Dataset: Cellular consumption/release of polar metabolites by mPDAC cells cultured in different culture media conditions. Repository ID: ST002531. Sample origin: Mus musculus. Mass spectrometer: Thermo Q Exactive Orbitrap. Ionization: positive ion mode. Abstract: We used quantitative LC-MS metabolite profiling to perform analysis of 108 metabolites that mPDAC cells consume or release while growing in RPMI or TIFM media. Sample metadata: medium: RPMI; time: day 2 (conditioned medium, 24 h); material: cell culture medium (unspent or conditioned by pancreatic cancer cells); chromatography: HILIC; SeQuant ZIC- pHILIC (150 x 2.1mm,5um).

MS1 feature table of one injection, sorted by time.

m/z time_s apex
180.075 662 4.8e4
647.460 662 4.6e4
168.946 662 4.6e4
308.135 662 4.5e4
271.028 663 4.1e5
377.147 663 2.3e5
240.129 663 2.2e5
303.178 663 1.3e5
306.189 663 9.6e4
481.056 663 9.1e4
525.021 663 9.0e4
315.159 663 7.8e4
120.012 663 7.0e4
286.209 663 6.9e4
319.009 663 6.5e4
262.125 663 6.4e4
104.112 663 5.5e4
115.088 663 5.2e4
74.024 663 5.2e4
236.074 663 5.1e4
341.987 663 4.7e4
284.996 664 5.2e5
306.978 664 2.5e5
271.182 664 2.4e5
314.215 664 1.7e5
318.199 664 1.4e5
299.196 664 1.3e5
212.162 664 6.1e4
240.168 665 3.7e5
232.141 665 3.3e5
266.110 665 1.1e5
271.190 665 9.8e4
424.072 665 7.6e4
195.155 665 7.3e4
213.094 665 5.3e4
335.066 665 4.6e4
288.177 666 5.9e5
310.311 666 1.2e5
302.148 666 1.1e5
238.060 666 7.8e4
349.213 666 7.6e4
277.152 666 6.6e4
318.080 666 5.8e4
151.090 666 4.4e4
243.120 668 2.7e5
136.043 668 1.6e5
271.134 668 1.4e5
212.106 668 1.2e5
164.930 668 1.0e5
287.193 668 9.7e4
220.926 668 7.4e4
287.174 668 6.6e4
865.307 668 5.1e4
151.984 668 4.8e4
152.074 669 1.9e5
235.093 669 1.7e5
306.132 669 1.5e5
122.027 669 1.0e5
311.117 669 7.7e4
321.151 669 7.6e4
234.186 669 4.8e4
260.161 669 4.8e4
166.087 669 4.4e4
139.098 670 1.8e5
262.908 670 9.6e4
212.085 670 8.3e4
295.115 670 7.5e4
123.056 670 6.9e4
262.104 670 6.5e4
140.082 670 6.5e4
288.121 670 5.6e4
250.093 670 5.5e4
403.085 670 5.5e4
133.069 670 5.0e4
215.095 670 4.6e4
336.895 676 2.3e5
353.922 676 1.6e5
629.842 676 8.3e4
573.822 676 6.7e4
414.898 676 6.1e4
536.821 676 5.8e4
634.797 676 5.4e4
438.843 677 2.9e5
416.862 677 2.5e5
433.888 677 2.3e5
531.866 677 1.1e5
460.826 677 7.3e4
289.140 677 4.6e4
557.862 679 4.6e4
252.081 680 1.1e5
265.159 680 5.9e4
671.798 680 4.6e4
344.229 680 4.4e4
414.885 681 7.0e4
676.753 681 5.8e4
232.095 681 4.9e4
358.877 682 1.9e5
212.105 682 6.8e4
278.911 682 5.8e4
460.869 682 5.1e4
